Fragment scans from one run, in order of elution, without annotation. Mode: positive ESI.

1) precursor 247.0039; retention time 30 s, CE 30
(201.1031 103), (188.0707 174), (164.9303 212),
(104.9926 1000), (98.9845 127), (92.1029 159),
(88.9008 69), (82.9454 245)

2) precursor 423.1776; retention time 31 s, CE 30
(423.1736 1000), (302.4298 533), (258.2841 540),
(200.6628 521), (169.4153 447), (88.5623 436),
(73.7742 468), (62.4469 406), (57.2543 398),
(55.4656 375), (54.4014 408), (50.8882 458)

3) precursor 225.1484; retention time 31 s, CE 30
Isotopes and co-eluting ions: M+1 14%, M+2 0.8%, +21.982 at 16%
(225.1482 1000), (210.1266 7), (184.0811 6),
(179.0763 35), (161.0658 57), (160.0454 41),
(142.0348 167), (137.0293 27), (124.0243 14),
(119.0191 107), (101.0086 32), (97.0650 6),
(92.1012 8), (57.0707 10)

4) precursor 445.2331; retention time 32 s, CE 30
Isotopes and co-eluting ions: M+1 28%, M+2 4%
(325.1595 40), (201.1879 46), (149.1479 52),
(104.9927 43), (100.1023 33), (64.0944 33),
(59.0612 1000)

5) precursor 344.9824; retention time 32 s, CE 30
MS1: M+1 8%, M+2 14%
(292.1537 164), (262.9802 364), (202.8853 295),
(104.9928 1000), (101.8645 140), (96.1063 154),
(92.1042 220), (65.9357 132)

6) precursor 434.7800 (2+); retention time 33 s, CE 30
(729.5348 111), (685.3918 214), (534.1998 100),
(485.2834 313), (478.3509 106), (434.7784 342),
(388.0257 101), (334.7267 851), (299.0432 131),
(297.0475 105), (284.1867 144), (266.9221 96),
(202.1074 316), (193.1400 130), (173.3481 107),
(167.8698 111), (123.1287 116), (123.1169 379),
(102.0917 1000), (73.7312 102), (73.3835 99),
(69.2611 98)

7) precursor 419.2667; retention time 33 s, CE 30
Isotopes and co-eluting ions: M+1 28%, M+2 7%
(419.2678 732), (209.1168 669), (135.0801 622),
(92.1063 651), (92.1003 1000)

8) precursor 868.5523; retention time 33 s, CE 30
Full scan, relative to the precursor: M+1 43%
(868.5447 835), (809.6352 399), (790.3316 391),
(716.9448 381), (364.7227 290), (303.8055 361),
(180.1203 303), (123.1166 315), (102.0917 742),
(92.1032 1000)

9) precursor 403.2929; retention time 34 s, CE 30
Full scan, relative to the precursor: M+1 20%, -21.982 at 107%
(403.2928 1000), (376.4041 293), (319.0989 304),
(255.0077 267), (205.8991 237), (149.9880 242),
(92.8731 252)

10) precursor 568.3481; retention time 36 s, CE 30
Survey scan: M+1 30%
(323.1849 909), (267.1227 1000), (128.0842 564),
(57.9166 471)

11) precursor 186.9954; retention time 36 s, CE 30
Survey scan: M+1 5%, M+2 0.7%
(140.9950 23), (104.9927 1000), (98.9846 36),
(92.1012 21)

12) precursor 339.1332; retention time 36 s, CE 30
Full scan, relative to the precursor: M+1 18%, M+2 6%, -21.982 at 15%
(339.1330 1000), (132.8338 28), (92.1015 46),
(65.9524 24)

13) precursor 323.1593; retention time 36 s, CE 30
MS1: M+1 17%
(323.1590 1000), (289.2003 5), (167.9294 5),
(104.9927 7), (92.1067 6), (92.1017 11)

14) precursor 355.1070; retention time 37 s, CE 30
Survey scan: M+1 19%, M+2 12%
(355.1068 1000), (305.1076 29), (113.8800 23),
(103.0760 30), (92.1046 45), (92.0999 28),
(53.9276 21)

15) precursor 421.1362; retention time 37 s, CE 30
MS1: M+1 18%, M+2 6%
(361.1138 68), (339.1751 30), (339.1328 1000),
(339.0905 29), (323.1601 103), (142.9480 26)

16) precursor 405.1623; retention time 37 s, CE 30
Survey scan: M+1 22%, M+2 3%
(363.1513 27), (323.1590 1000)

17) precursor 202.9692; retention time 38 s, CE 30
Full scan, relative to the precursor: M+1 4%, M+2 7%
(179.0764 72), (161.0657 110), (137.0296 437),
(120.9662 231), (119.0190 1000), (101.0086 164),
(92.1023 92)

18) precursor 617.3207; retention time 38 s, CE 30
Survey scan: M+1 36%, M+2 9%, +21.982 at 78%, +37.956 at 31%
(523.3676 35), (462.4937 35), (339.1327 1000),
(191.9874 32), (92.1054 47), (90.9802 30),
(60.0857 26)

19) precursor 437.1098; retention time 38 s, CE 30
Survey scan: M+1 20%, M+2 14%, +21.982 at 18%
(377.0889 91), (355.1066 1000), (339.1332 142),
(335.1523 169), (225.8520 44), (210.1204 42),
(92.1049 86), (92.0999 49), (87.8754 37),
(86.8738 36)

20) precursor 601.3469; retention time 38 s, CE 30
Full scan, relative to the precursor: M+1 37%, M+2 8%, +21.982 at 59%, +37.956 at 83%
(339.1325 25), (323.2165 21), (323.1977 26),
(323.1591 1000), (92.1046 32)

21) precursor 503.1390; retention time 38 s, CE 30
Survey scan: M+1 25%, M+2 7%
(374.9832 46), (339.1328 1000), (323.1584 138),
(217.2231 42), (183.1361 43), (92.1067 41),
(92.1018 109), (56.9682 37)

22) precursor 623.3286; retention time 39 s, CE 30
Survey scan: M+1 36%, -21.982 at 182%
(623.3213 87), (453.1233 44), (323.1590 1000),
(212.9420 41), (165.9767 43), (92.1040 120),
(84.0510 36)

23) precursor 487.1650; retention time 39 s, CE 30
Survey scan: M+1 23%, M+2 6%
(323.1590 1000), (282.9807 31), (92.1029 38),
(75.9806 29), (59.0610 32)

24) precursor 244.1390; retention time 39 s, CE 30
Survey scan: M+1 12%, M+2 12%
(184.0819 43), (179.0761 357), (167.2031 37),
(161.0656 751), (161.0291 43), (160.0455 126),
(143.0561 47), (142.0348 608), (137.0294 270),
(119.0191 1000), (101.0088 251), (92.1026 58),
(67.0418 28)

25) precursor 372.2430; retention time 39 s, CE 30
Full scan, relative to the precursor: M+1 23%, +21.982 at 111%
(372.2429 1000), (219.1787 83), (177.0942 85),
(92.1064 140), (92.1014 141), (78.8759 70)

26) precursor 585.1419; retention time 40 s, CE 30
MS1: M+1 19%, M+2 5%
(339.1319 1000), (323.1599 486), (263.6232 228),
(210.5087 231), (187.3744 225), (92.1028 771),
(76.2748 244), (71.3633 249), (70.6883 215)

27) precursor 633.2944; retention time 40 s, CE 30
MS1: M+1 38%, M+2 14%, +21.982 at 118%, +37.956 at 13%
(602.5827 949), (346.1906 971), (197.0684 987),
(184.3966 1000), (109.4616 931), (97.1381 819),
(66.3978 795), (61.4541 728), (61.1332 766)

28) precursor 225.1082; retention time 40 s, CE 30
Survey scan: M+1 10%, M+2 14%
(184.0823 34), (179.0763 251), (165.0512 33),
(161.0658 403), (160.0459 219), (142.0349 1000),
(137.0293 132), (127.0388 23), (124.0244 164),
(119.0191 570), (101.0087 141), (57.0708 25)

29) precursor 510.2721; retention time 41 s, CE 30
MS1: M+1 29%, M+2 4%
(431.5246 495), (394.1628 986), (365.8964 484),
(251.1885 452), (241.2928 468), (192.0413 674),
(92.1029 1000), (54.0440 358)

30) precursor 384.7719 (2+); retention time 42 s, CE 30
(585.3699 176), (489.7037 80), (408.4659 78),
(384.7713 320), (270.0680 69), (249.3312 81),
(202.1077 99), (128.1080 88), (123.1173 120),
(120.3596 68), (116.7665 73), (104.1525 72),
(102.0918 1000), (92.1060 131), (92.1001 137),
(84.2617 78), (83.7202 61), (75.5806 64),
(70.1085 56), (69.6032 62), (62.0609 67),
(61.7398 65)

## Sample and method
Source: Homo sapiens
Instrument: Thermo Q Exactive Orbitrap
Extract: MeOH:MeCN:H2O (5:3:2)
Method: lipidomics, positive mode
Material: cultured CD34+-derived reticulocytes
Title: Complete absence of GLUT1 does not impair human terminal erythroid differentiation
